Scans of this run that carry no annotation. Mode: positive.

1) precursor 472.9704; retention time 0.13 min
195.0350 71
214.9521 5
232.9632 14
237.0826 34
269.0040 8
279.0939 47
304.8626 2
306.8764 9
314.9799 13
322.8767 10
324.8897 23
388.8936 8
390.9718 87
408.9833 91
410.8994 4
412.9042 4
412.9661 5
426.9924 8
431.0391 2
451.0211 11
472.9770 100

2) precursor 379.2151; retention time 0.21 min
59.0637 3
71.0866 2
101.0601 2
143.1533 14
149.0232 100
172.9428 7
190.9569 4
214.9541 26
217.0166 2
232.9646 30
236.1398 5
249.0766 8
250.8893 2
250.9742 11
252.9100 3
258.9470 4
261.1480 2
270.9171 4
272.9868 3
274.9751 9
275.0123 10
276.9541 3
276.9745 7
278.9728 2
293.0222 5
294.9669 2
296.1611 7
296.1827 4
296.9580 10
318.9756 12
336.9893 8
337.2267 2
379.2182 9

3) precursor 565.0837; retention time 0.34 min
132.0763 10
133.0842 5
170.0909 5
177.1120 5
195.0348 20
196.0711 6
227.1138 3
241.1301 27
242.1332 4
307.1405 5
310.9932 4
319.1392 13
329.0056 11
331.1387 9
346.1439 4
349.1524 16
367.1604 34
371.0540 100
400.1622 5
416.2361 6
434.1661 4
505.1855 12
505.2090 14
507.1888 6
521.2442 5
523.1913 7
529.1060 5
529.1337 7
529.2089 9
530.2679 15
537.2405 8
547.2210 98
547.3304 7
548.2192 7
548.2787 8
548.3303 26

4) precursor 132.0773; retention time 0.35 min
58.0555 3
69.0466 3
72.0571 6
86.0725 5
87.0569 20
87.0801 5
90.0562 86
114.0668 13
115.0503 8
132.0772 100

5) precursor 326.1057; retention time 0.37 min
112.8953 5
132.0744 3
156.0431 2
167.0303 3
170.8532 3
185.0026 2
185.0087 3
185.9588 7
186.8234 3
192.0150 17
204.1231 5
207.9880 8
226.1078 3
229.1541 100
244.0773 13
250.7759 3
252.0133 2
262.7545 4
263.1130 21
265.9453 5

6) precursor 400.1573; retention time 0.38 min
136.9395 82
137.9433 27
165.9688 6
167.0267 7
185.0075 9
185.9614 13
192.0140 39
201.9338 66
202.0759 5
202.9694 5
203.9307 90
207.9879 25
218.9443 53
219.9464 58
229.1551 74
234.9163 28
235.9210 10
244.0803 23
263.1107 13
265.9481 8
265.9765 6
266.1503 8
299.9109 14
299.9360 5
300.9481 23
301.9084 38
301.9505 100
302.0175 6
302.0682 19
316.9178 16
317.8483 7
317.9231 57
318.0458 25
326.0990 14
326.1587 49
326.2027 6

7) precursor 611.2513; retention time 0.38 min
136.9400 31
201.9343 3
203.9307 2
218.9429 35
219.9466 2
234.9168 87
301.9083 2
301.9508 5
316.9207 94
317.0416 9
318.0454 2
332.8945 75
414.8972 71
415.0178 5
430.8696 7
512.8743 100
512.9927 3
528.8460 4

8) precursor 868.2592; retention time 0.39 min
136.9407 9
207.9882 5
218.9431 31
234.9171 71
292.8764 7
294.8733 6
308.8486 7
310.8475 2
316.9196 90
317.0430 13
318.9206 2
332.8941 62
334.8956 3
362.7268 2
414.8975 64
415.0210 3
418.6908 3
430.8723 5
490.8229 3
512.8743 100
512.9841 3
516.6759 5
538.7193 3
572.8520 2
610.7839 3
610.8507 58
611.1416 3
611.2918 3
614.6463 4
671.8101 3
672.6124 6
769.7927 3
770.5790 6
770.6042 2
770.6428 2
868.2493 88

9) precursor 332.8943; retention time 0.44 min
136.9402 97
234.9177 100
332.8950 20

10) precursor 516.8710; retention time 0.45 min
136.9401 21
138.9373 34
176.8744 27
178.8728 13
218.9424 55
220.9435 29
222.9878 24
234.9176 38
236.9154 77
238.9130 16
292.8751 21
294.8721 43
294.9297 15
300.9458 40
302.9470 17
303.0284 29
310.8494 20
316.9190 57
317.0359 11
318.9186 100
319.0510 16
332.8104 16
332.8958 11
334.8919 47
336.8914 24
340.8789 19
341.0073 15
392.9078 43
398.9240 24
400.9209 28
400.9998 15
401.0284 12
418.8942 18
490.8264 12
498.8968 60
499.2266 22

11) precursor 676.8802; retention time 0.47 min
136.9415 4
176.8737 4
210.8694 3
218.9478 3
234.9172 91
300.9466 8
308.8505 15
310.8458 6
316.9175 16
331.8396 5
332.8940 100
340.9960 5
348.9286 4
406.8256 7
416.8874 7
422.9213 4
430.8697 25
448.7603 3
480.7652 5
480.9279 10
496.8976 10
498.8919 6
504.8051 13
508.8028 7
528.8470 66
578.8990 18
594.8610 4
594.8851 8
596.8807 10
602.7520 3
602.7891 6
606.4199 3
606.7757 7
626.7520 8
626.8231 38
676.8746 14

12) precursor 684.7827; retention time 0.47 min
136.9398 9
176.8749 9
178.8706 7
218.9434 10
234.9164 67
292.8728 13
300.9492 16
308.8494 26
316.9208 19
317.0393 8
332.8929 100
341.0139 9
390.8463 11
398.9240 16
406.8214 9
430.8703 32
439.0118 9
480.9506 10
481.0333 10
488.8271 18
496.8976 15
504.8140 10
528.8469 68
546.7338 11
578.7264 18
578.7725 7
578.8998 12
586.8090 22
596.8389 12
602.7849 19
606.7863 8
626.3741 7
626.8220 41
676.8574 10
676.8873 8
684.7787 13

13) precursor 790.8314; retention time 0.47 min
176.8792 13
210.8730 13
218.9436 12
234.9150 67
292.8748 27
308.8487 25
316.9183 44
332.8094 10
332.8933 100
341.0052 16
390.8728 16
398.9265 15
414.8936 9
430.8763 14
480.9126 16
488.8246 39
496.8986 33
504.7999 10
512.8732 18
528.8472 99
528.8874 17
578.9116 22
586.8009 57
594.8664 13
594.8947 28
594.9971 11
602.7854 11
606.3954 9
626.8347 11
676.8813 33
677.2105 9
684.4263 14
684.7736 9
692.9034 18
719.0458 10
730.9730 10

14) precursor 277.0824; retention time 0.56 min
145.0588 4
149.0222 4
169.0986 2
171.1168 2
187.1430 2
217.0203 2
232.2785 5
232.9931 100
277.0831 30

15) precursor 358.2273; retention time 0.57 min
137.0452 13
149.0632 1
190.1606 1
193.0895 1
214.9520 1
223.1169 1
232.9925 6
233.1521 1
237.1549 1
238.1204 1
251.0488 1
256.9454 1
256.9655 4
274.9728 3
277.0847 6
277.1060 1
300.1785 1
300.2677 1
341.0957 1
341.1106 1
342.1962 12
343.2050 2
346.1690 1
349.0539 6
349.1015 1
349.1460 2
349.1819 5
349.2248 4
349.2794 1
358.2271 100

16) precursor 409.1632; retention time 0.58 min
263.0914 3
265.1093 3
267.1228 13
327.2056 3
342.1967 5
358.2275 18
387.0114 3
387.1786 100
404.2065 9
404.2764 3
409.1594 79

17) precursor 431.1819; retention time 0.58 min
195.0349 8
212.8517 4
237.0832 12
267.1197 16
349.0699 3
358.2254 16
387.0078 8
387.1405 3
387.1802 62
387.2227 2
387.3065 6
404.2011 9
404.2391 4
404.2788 4
409.0120 5
409.1627 100
409.2383 2
409.2704 5
409.3344 4

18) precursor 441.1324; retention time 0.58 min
195.0346 13
196.8786 2
235.0871 2
237.0813 29
267.1189 8
267.1319 5
328.8276 4
358.2252 17
358.2454 5
380.9130 4
387.0038 4
387.1808 94
404.2092 18
409.0017 9
409.1161 3
409.1602 100
409.2043 4
409.3162 6
430.9663 7
431.0895 4
431.1282 5
431.1648 5
431.1883 23
431.2061 28
431.2681 5
431.3156 5
441.1280 67

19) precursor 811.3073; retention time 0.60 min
319.1423 4
336.1698 9
353.1924 4
409.1638 5
425.1357 80
441.1308 4
488.1888 3
499.1398 3
500.1548 20
505.2062 23
505.2424 4
505.3156 3
505.3346 2
514.1624 5
544.1445 3
558.1525 13
572.1799 4
573.1754 19
576.1589 2
617.1747 21
618.1701 8
635.1770 100
635.2372 2
635.3315 2
635.3965 10
635.4346 4
751.0734 3
811.2973 8

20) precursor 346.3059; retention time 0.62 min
59.0634 100
175.1479 11
193.1582 10
211.1682 5
228.1965 20
264.1727 4
286.2505 2
329.2268 2
346.3061 26

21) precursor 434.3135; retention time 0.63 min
59.0629 11
135.0786 3
281.1355 2
295.1196 3
346.2256 3
346.2443 4
346.3038 8
354.9471 4
376.2510 3
413.9169 2
415.2125 100
415.2830 4
415.3019 3
417.2182 12
434.3141 64

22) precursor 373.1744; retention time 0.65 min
59.0635 66
149.0599 11
250.9925 3
269.0041 4
270.9440 3
289.9529 2
315.1253 10
332.1444 4
353.0775 100
353.1374 3
353.2203 5
357.2161 9
373.1780 18

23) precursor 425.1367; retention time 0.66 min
315.1222 1
353.0780 10
353.2045 1
355.2649 1
357.2157 3
358.2184 1
373.1168 1
373.1733 5
373.2469 20
425.1353 100

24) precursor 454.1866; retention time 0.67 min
281.1383 4
334.9223 3
415.2129 48
425.1338 15
432.2394 12
437.1933 100
437.2570 5
437.2965 3
437.3420 3
437.3728 3

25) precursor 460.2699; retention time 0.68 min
119.0858 3
135.0806 2
281.1387 3
415.2112 20
425.1391 2
437.1928 11
454.1690 100
460.2694 24

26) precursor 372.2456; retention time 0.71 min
59.0629 2
149.0592 11
150.1086 1
167.0830 1
187.1130 1
219.1699 1
232.9920 2
233.0046 1
251.1542 1
254.9754 1
268.1132 1
312.0043 1
315.1279 1
315.1642 1
315.1924 1
315.2395 1
315.2769 1
329.2015 1
337.2753 1
340.1820 1
354.2634 1
355.2220 1
356.2123 16
357.2203 1
360.1854 1
372.2447 100

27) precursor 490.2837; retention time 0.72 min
315.1992 2
341.1621 3
356.2123 9
360.1734 2
372.2445 39
430.2141 2
443.8611 2
445.1586 2
445.2442 68
445.2963 3
445.3378 10
446.2209 4
448.1910 2
488.7573 2
490.2846 100

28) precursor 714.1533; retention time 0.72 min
445.2441 3
490.2844 15
537.1123 6
610.1422 27
616.1743 16
642.1289 3
654.1307 59
672.1410 100
714.1516 82

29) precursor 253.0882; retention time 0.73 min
59.0637 49
88.9371 2
116.9681 39
134.9778 3
152.9877 3
195.0359 100
253.0895 5

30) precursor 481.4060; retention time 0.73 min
59.0638 14
195.0357 100
225.1516 2
253.0877 8
414.9510 6
419.2402 3
423.3547 8
475.1969 2
475.2647 13
475.2845 10
481.4063 24

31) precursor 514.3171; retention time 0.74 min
59.0633 3
100.1159 2
184.0759 4
195.0362 100
253.0932 12
419.2359 4
420.9576 6
423.3538 10
475.1892 8
475.2144 6
475.2399 8
475.2733 13
475.3445 5
481.2357 10
481.3156 6
481.4060 20
481.4224 20
514.3204 15

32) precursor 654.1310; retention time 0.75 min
497.1438 2
498.1438 10
557.1602 56
559.1402 2
570.1630 2
573.1546 6
615.1949 2
616.1759 100
632.1668 24
654.1312 4

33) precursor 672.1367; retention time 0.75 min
497.1302 2
498.1485 9
537.1135 3
557.1616 53
570.1705 4
572.1554 4
610.1429 9
614.1824 34
616.1750 100
632.1731 23
642.1329 2
654.1306 23
672.1402 43

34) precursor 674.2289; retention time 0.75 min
557.1633 7
614.1799 35
616.1756 100
672.1406 8
674.2278 24

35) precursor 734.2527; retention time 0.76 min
521.1396 3
557.1599 3
614.1791 4
616.1756 100
656.1674 18
670.1492 5
674.2270 21
698.1785 4
734.2535 5

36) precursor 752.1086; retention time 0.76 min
557.1587 3
616.1759 100
656.1667 8
674.2287 14
698.1783 2
734.2533 3
752.1043 16

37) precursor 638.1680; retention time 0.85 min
184.0734 6
521.1370 11
551.2643 100
551.3752 2
594.1650 8
612.1760 3

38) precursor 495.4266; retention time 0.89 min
59.0629 10
301.2823 1
374.9968 1
384.3266 1
385.3109 1
393.0059 2
402.3346 2
411.0162 1
415.2792 1
419.3647 1
420.3459 2
437.3732 27
453.1768 1
493.8668 1
495.4257 100

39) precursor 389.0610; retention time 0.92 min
116.9671 11
195.0353 100
221.1180 8
277.1833 3
294.2049 5
322.2397 2
329.0078 2
365.1352 47
371.0540 16
389.0621 6

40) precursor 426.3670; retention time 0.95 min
59.0636 44
184.0710 1
232.2544 1
285.2433 2
333.2849 1
342.9542 1
350.3086 3
363.3017 1
366.0299 2
368.2629 1
373.2578 1
384.9797 1
403.0000 1
409.2510 1
409.2720 2
409.3167 2
426.3682 100

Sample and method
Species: Rattus norvegicus
Preparation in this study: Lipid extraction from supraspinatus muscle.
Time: 60 days after surgery
Health: rotator cuff tear
Material: supraspinatus muscle
Setting: left shoulder
Study: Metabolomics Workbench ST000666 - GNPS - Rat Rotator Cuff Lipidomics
